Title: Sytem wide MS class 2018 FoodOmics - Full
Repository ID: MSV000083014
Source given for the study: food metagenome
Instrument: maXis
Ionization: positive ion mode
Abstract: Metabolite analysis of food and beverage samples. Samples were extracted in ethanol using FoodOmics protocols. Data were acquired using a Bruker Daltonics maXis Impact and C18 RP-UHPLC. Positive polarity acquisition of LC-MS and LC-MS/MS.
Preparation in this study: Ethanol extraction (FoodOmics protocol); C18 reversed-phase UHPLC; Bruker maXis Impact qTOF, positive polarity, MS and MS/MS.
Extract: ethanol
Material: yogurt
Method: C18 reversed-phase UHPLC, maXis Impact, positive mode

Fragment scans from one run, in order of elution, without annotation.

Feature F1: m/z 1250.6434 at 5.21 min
203.103 38
216.097 16
231.098 38
245.127 16
410.202 17
428.213 100
429.219 27
491.263 16
640.364 91
641.367 33

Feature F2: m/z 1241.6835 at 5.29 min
441.308 100
649.323 71
730.952 75
734.375 79
807.907 71
864.450 89
864.952 81
920.992 79
1131.577 71
1151.692 92

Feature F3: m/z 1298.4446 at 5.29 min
231.098 68
296.198 45
326.173 41
365.222 36
583.325 100
584.330 35
638.349 83
840.482 49
1032.608 38
1195.618 44

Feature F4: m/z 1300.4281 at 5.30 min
203.103 43
231.099 66
296.198 34
326.171 39
583.323 100
638.351 70
718.342 38
840.478 43
1032.613 37
1195.618 35

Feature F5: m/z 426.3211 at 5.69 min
159.118 5
199.148 4
213.163 7
227.181 4
245.153 7
273.186 5
337.252 4
355.263 100
356.266 23
373.271 10

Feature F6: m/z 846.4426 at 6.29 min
119.086 50
120.086 6
135.080 22
147.068 5
281.139 16
415.210 34
416.214 14
437.194 100
438.203 13

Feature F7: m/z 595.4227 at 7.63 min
89.061 48
102.069 14
124.082 11
133.086 100
144.079 15
166.092 14
177.113 63
221.137 10
333.188 15
377.216 12

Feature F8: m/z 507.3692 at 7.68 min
89.061 31
102.069 10
133.086 100
144.081 13
146.088 10
177.113 67
289.161 12
333.191 11
375.198 11
377.216 12

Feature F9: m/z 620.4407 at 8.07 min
331.954 12
393.971 21
413.978 16
415.974 19
455.987 18
475.994 25
477.988 42
540.005 100
558.018 38
620.442 20

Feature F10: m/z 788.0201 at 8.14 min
89.063 7
177.112 11
184.073 100
185.076 5
365.102 8
603.540 6
605.550 53
606.556 14
607.559 5

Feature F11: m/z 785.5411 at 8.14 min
89.063 7
133.086 6
177.111 7
184.074 100
185.076 6
221.138 10
365.108 6
605.547 28

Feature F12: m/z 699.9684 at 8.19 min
80.056 17
89.061 70
133.086 100
144.076 24
155.098 21
166.093 16
177.114 99
221.140 39
265.166 17
333.188 19

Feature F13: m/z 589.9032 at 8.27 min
89.061 24
102.067 21
117.094 12
133.086 100
166.091 16
177.113 40
188.106 18
333.185 16
377.218 15
587.547 64

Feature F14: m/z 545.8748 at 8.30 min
89.061 86
124.081 42
133.086 100
144.079 28
166.091 25
177.114 64
289.163 30
333.187 51
365.107 35
377.214 34

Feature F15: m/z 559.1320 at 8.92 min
223.066 7
225.058 7
226.049 5
227.040 10
287.011 8
299.059 8
301.061 7
356.074 6
357.066 17
559.131 100

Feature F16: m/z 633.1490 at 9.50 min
223.064 9
225.052 8
285.011 9
287.006 7
299.062 8
355.075 10
356.072 9
357.069 16
361.026 5
633.151 100

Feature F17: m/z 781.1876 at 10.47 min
184.074 10
223.063 3
299.062 5
355.067 7
357.067 4
359.029 4
365.105 9
598.552 3
722.537 7
781.186 100

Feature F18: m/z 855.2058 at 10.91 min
299.061 4
300.064 3
355.070 11
356.073 4
357.070 6
359.033 3
361.033 3
365.104 11
371.099 3
855.205 100

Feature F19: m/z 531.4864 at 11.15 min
135.006 6
365.105 100
366.110 14
531.484 64

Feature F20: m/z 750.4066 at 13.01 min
135.003 7
253.927 6
295.894 7
318.881 5
365.104 16
709.381 100
710.384 51
711.376 44
712.375 18
